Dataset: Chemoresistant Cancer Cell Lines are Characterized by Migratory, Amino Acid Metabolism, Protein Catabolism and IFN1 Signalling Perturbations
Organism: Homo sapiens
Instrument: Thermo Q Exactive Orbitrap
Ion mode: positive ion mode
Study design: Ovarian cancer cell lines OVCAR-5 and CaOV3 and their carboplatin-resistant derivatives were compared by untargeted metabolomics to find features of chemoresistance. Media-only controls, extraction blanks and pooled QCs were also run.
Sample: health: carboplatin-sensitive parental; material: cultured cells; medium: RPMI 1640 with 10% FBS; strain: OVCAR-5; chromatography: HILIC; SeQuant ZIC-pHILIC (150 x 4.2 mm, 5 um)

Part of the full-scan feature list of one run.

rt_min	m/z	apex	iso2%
15.84	380.875	2.0e7	-
15.84	402.882	2.0e7	-
15.84	884.794	1.6e7	-
15.84	570.847	1.2e7	-
15.84	654.829	1.0e7	-
15.84	1220.726	7.7e6	-
15.84	747.830	4.4e6	-
15.86	1114.760	7.2e6	-
15.86	758.820	5.9e6	-
15.87	168.946	9.7e7	-
15.87	318.900	4.6e7	-
15.87	446.846	1.5e7	-
15.87	552.809	5.5e6	-
15.87	358.893	5.3e6	-
15.89	234.918	9.2e7	-
15.89	526.884	4.3e7	-
15.89	358.919	1.9e7	-
15.89	212.936	1.5e7	-
15.89	1052.760	8.2e6	-
15.89	789.821	4.6e6	-
15.90	610.865	2.2e7	-
15.90	632.847	2.2e7	-
15.90	738.812	7.2e6	-
15.92	800.812	2.0e7	-
15.92	106.972	1.1e7	-
15.92	1030.778	9.9e6	-
15.92	842.803	5.5e6	-
15.92	592.834	4.6e6	-
15.93	128.954	3.7e8	-
15.93	475.326	2.4e7	-
15.93	252.928	1.7e7	-
15.93	442.901	1.3e7	-
15.93	1136.742	9.2e6	-
15.93	822.794	5.7e6	-
15.95	380.901	3.7e7	-
15.95	716.830	2.3e7	-
15.95	831.813	4.7e6	-
15.95	674.838	4.5e6	-
15.95	705.839	4.3e6	-
15.95	926.786	4.2e6	-
15.96	968.776	1.1e7	-
15.96	946.794	8.7e6	-
15.96	486.839	4.1e6	-
15.99	424.864	1.1e7	-
15.99	906.776	4.7e6	-
16.01	340.882	3.4e7	-
16.01	694.847	2.1e7	-
16.01	508.847	5.6e6	-
16.14	752.806	5.0e6	-
16.14	332.895	4.1e6	-
16.16	164.930	2.4e7	-
16.16	142.948	2.1e7	-
16.16	226.904	1.4e7	-
16.16	204.923	4.7e6	-
16.17	186.912	1.8e7	-
16.17	266.897	7.8e6	-
16.17	668.824	6.5e6	-
16.17	270.894	5.0e6	-
16.17	836.787	4.2e6	-
16.17	332.869	4.0e6	-
16.19	584.842	6.7e6	-
16.19	416.877	5.2e6	-
16.19	562.860	4.7e6	-
16.19	690.806	4.4e6	-
16.20	500.860	5.0e6	-
16.91	233.915	8.2e7	-
16.91	322.847	1.6e7	-
16.91	326.844	9.8e6	-
16.91	194.886	4.3e6	-
17.02	235.913	7.1e7	-
17.02	324.846	2.2e7	-
17.02	237.911	1.7e7	-
17.22	242.642	9.5e6	-
17.25	234.077	2.2e7	-
17.25	383.116	5.0e6	-
17.26	212.095	7.2e7	5
17.26	203.053	7.1e7	1
17.26	307.083	1.1e7	-
17.26	244.079	9.4e6	-
17.28	613.159	8.9e6	12
17.45	144.982	3.9e8	45
17.45	340.259	9.7e7	-
17.45	227.175	5.0e7	-
17.45	103.956	2.0e7	-
17.45	105.954	9.5e6	-
17.45	188.176	7.2e6	-
17.45	121.966	6.2e6	-
17.45	192.888	4.7e6	-
17.46	413.778	4.0e6	-
17.71	304.162	7.7e6	-
17.81	453.344	4.3e7	-
17.81	194.102	1.6e7	-
17.81	176.092	5.2e6	-
17.92	679.511	1.1e7	-
17.97	341.262	9.3e6	-
18.01	340.761	4.2e7	-
18.20	454.347	1.2e7	-
18.20	470.370	8.8e6	-
18.21	397.165	1.2e7	-
18.24	144.987	4.7e6	-
